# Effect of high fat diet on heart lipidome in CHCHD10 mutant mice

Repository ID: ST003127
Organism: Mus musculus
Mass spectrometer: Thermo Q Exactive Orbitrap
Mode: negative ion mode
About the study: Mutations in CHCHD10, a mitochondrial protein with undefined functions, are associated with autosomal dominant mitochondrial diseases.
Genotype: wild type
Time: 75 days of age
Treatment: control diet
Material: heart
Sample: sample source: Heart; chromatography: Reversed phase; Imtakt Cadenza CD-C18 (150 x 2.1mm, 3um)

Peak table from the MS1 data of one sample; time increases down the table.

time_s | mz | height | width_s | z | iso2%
1327 | 633.886 | 1.8e5 | 21 | - | -
1327 | 797.383 | 1.7e5 | 5 | - | -
1327 | 602.892 | 1.7e5 | 24 | - | -
1327 | 782.389 | 1.0e5 | 6 | - | -
1327 | 784.387 | 8.8e4 | 6 | 1 | 31
1327 | 628.545 | 8.2e4 | 8 | - | -
1327 | 1059.764 | 7.0e4 | 12 | 1 | -
1327 | 745.632 | 6.9e4 | 15 | 1 | -
1327 | 810.403 | 6.8e4 | 5 | 1 | -
1327 | 808.405 | 5.9e4 | 7 | - | -
1327 | 631.891 | 4.9e4 | 11 | - | -
1327 | 741.638 | 4.7e4 | 7 | - | -
1328 | 1054.785 | 2.3e5 | 9 | 1 | 27
1328 | 265.148 | 1.3e5 | 38 | - | -
1328 | 852.648 | 1.0e5 | 8 | 1 | -
1328 | 424.178 | 6.5e4 | 37 | - | -
1329 | 340.203 | 1.2e5 | 82 | - | -
1329 | 810.639 | 5.1e4 | 11 | 1 | -
1331 | 646.612 | 4.1e5 | 11 | 1 | -
1331 | 1035.765 | 3.9e5 | 13 | 1 | 23
1331 | 771.480 | 2.8e5 | 7 | 1 | 63
1331 | 638.572 | 2.6e5 | 15 | 1 | -
1331 | 809.454 | 2.5e5 | 6 | 1 | 31
1331 | 806.598 | 2.1e5 | 7 | 1 | -
1331 | 807.457 | 2.1e5 | 7 | 1 | -
1331 | 791.540 | 2.0e5 | 11 | - | -
1331 | 655.562 | 1.9e5 | 8 | - | -
1331 | 814.633 | 1.5e5 | 7 | 1 | -
1331 | 972.805 | 1.5e5 | 9 | 1 | 28
1331 | 833.700 | 1.3e5 | 9 | 1 | -
1331 | 958.790 | 1.2e5 | 13 | 1 | -
1331 | 986.822 | 1.0e5 | 12 | 1 | -
1331 | 410.162 | 1.0e5 | 37 | - | -
1331 | 600.896 | 9.4e4 | 22 | - | -
1331 | 603.892 | 8.3e4 | 25 | - | -
1331 | 1468.931 | 6.6e4 | 8 | - | -
1331 | 716.624 | 6.5e4 | 9 | - | -
1331 | 604.890 | 6.4e4 | 14 | - | -
1331 | 873.642 | 5.8e4 | 20 | - | -
1331 | 781.510 | 5.0e4 | 11 | - | -
